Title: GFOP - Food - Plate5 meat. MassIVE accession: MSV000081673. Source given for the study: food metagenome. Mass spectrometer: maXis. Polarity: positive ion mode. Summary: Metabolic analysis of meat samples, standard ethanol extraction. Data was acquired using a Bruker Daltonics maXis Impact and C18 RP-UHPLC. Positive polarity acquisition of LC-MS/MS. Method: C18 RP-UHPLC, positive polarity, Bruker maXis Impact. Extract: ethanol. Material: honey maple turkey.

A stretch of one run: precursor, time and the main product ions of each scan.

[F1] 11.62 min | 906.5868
-----
199.171; 3
227.202; 31
228.203; 5
255.229; 6
283.265; 3
305.983; 2
904.107; 3
906.586; 100
-----

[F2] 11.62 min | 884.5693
-----
183.170; 2
227.199; 29
228.203; 2
255.236; 3
305.979; 15
306.986; 4
816.595; 2
881.494; 2
881.711; 2
882.490; 6
884.575; 100
-----

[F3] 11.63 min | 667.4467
-----
283.264; 6
380.252; 6
394.746; 6
409.270; 7
452.290; 7
505.324; 5
530.344; 5
651.438; 12
651.770; 7
652.098; 6
667.443; 100
-----

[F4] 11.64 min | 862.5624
-----
199.167; 3
227.200; 22
228.206; 4
783.520; 3
792.594; 5
793.587; 4
806.567; 3
862.562; 100
-----

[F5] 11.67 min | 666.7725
-----
311.288; 6
389.257; 8
409.272; 6
438.291; 5
452.290; 8
475.281; 6
481.305; 5
533.336; 5
651.442; 9
651.772; 12
666.770; 100
-----

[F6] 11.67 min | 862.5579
-----
146.984; 6
183.172; 3
227.200; 16
228.200; 7
733.506; 4
792.585; 5
793.592; 4
860.586; 4
862.559; 100
-----

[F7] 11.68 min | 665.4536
-----
380.245; 57
409.269; 71
417.236; 60
423.264; 66
447.289; 61
452.276; 99
475.286; 64
496.831; 54
533.333; 63
591.376; 73
649.414; 80
651.437; 100
651.769; 55
652.103; 72
661.973; 75
663.435; 67
-----

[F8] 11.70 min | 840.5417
-----
146.980; 10
184.073; 7
227.200; 27
228.201; 6
585.451; 5
597.485; 6
723.493; 4
780.555; 15
782.569; 9
783.554; 4
838.542; 4
840.549; 100
-----

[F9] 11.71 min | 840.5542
-----
146.981; 8
184.072; 10
227.200; 26
228.206; 5
321.237; 6
721.485; 8
723.497; 5
780.550; 13
781.549; 4
782.564; 8
783.594; 4
838.539; 4
840.550; 100
-----

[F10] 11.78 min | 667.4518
-----
440.200; 10
495.263; 36
496.265; 30
551.327; 19
552.329; 21
553.331; 10
608.396; 20
664.463; 8
667.450; 100
-----

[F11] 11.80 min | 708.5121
-----
439.205; 9
495.266; 57
496.270; 20
551.329; 94
552.334; 30
553.335; 7
607.391; 100
608.395; 45
609.398; 9
663.454; 88
664.459; 44
665.462; 12
708.510; 5
-----

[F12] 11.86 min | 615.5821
-----
615.443; 1
615.581; 100
-----

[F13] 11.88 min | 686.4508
-----
365.222; 3
417.249; 7
423.267; 5
452.284; 4
475.298; 3
533.332; 5
650.416; 3
670.787; 4
671.114; 8
684.441; 3
686.449; 100
-----

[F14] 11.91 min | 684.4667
-----
87.044; 34
283.270; 29
311.298; 50
385.236; 33
417.248; 31
475.292; 44
510.330; 51
568.372; 30
649.414; 44
670.785; 100
671.109; 42
-----

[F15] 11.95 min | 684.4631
-----
417.254; 38
452.284; 49
475.298; 41
533.325; 100
671.460; 60
-----

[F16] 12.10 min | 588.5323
-----
587.548; 10
588.534; 100
-----

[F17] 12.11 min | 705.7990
-----
423.259; 5
452.281; 5
475.289; 5
539.347; 7
539.854; 4
607.392; 4
649.410; 6
663.456; 4
690.128; 6
691.143; 4
705.799; 100
-----

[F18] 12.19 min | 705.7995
-----
417.249; 4
475.284; 7
481.309; 4
496.324; 4
510.324; 5
591.361; 5
690.465; 11
690.798; 5
703.434; 4
705.799; 100
-----

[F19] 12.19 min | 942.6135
-----
199.166; 5
227.198; 24
255.230; 11
311.297; 5
774.544; 5
806.567; 7
942.619; 100
-----

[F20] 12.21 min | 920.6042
-----
146.984; 7
227.200; 17
255.232; 7
723.492; 4
780.554; 8
782.564; 13
783.566; 4
789.552; 4
918.611; 5
920.606; 100
-----

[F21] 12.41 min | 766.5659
-----
164.007; 12
184.073; 100
185.077; 7
603.535; 5
625.516; 6
626.513; 4
723.504; 6
-----

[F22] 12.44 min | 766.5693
-----
120.967; 5
146.982; 4
164.008; 14
184.073; 100
603.535; 8
625.517; 5
723.505; 6
766.571; 10
-----

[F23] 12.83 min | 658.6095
-----
658.612; 100
-----

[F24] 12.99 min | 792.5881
-----
86.099; 5
146.982; 27
184.074; 100
185.075; 9
185.994; 5
307.297; 8
587.538; 6
609.520; 7
729.473; 6
730.489; 11
731.494; 8
733.519; 39
734.517; 12
788.524; 6
789.524; 14
790.537; 11
792.586; 41
-----

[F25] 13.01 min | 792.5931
-----
86.096; 5
146.982; 32
167.981; 4
184.073; 100
185.076; 7
587.544; 9
730.496; 7
731.496; 8
733.514; 30
734.513; 18
788.518; 5
789.528; 14
790.520; 10
792.589; 43
-----

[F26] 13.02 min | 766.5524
-----
120.965; 9
164.008; 24
184.073; 100
185.075; 9
603.536; 14
604.527; 4
625.516; 19
626.520; 9
627.540; 6
723.494; 10
724.496; 9
763.506; 6
763.845; 7
764.180; 8
-----

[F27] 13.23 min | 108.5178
-----
57.936; 44
88.005; 36
97.013; 59
99.950; 100
102.954; 56
106.015; 39
-----
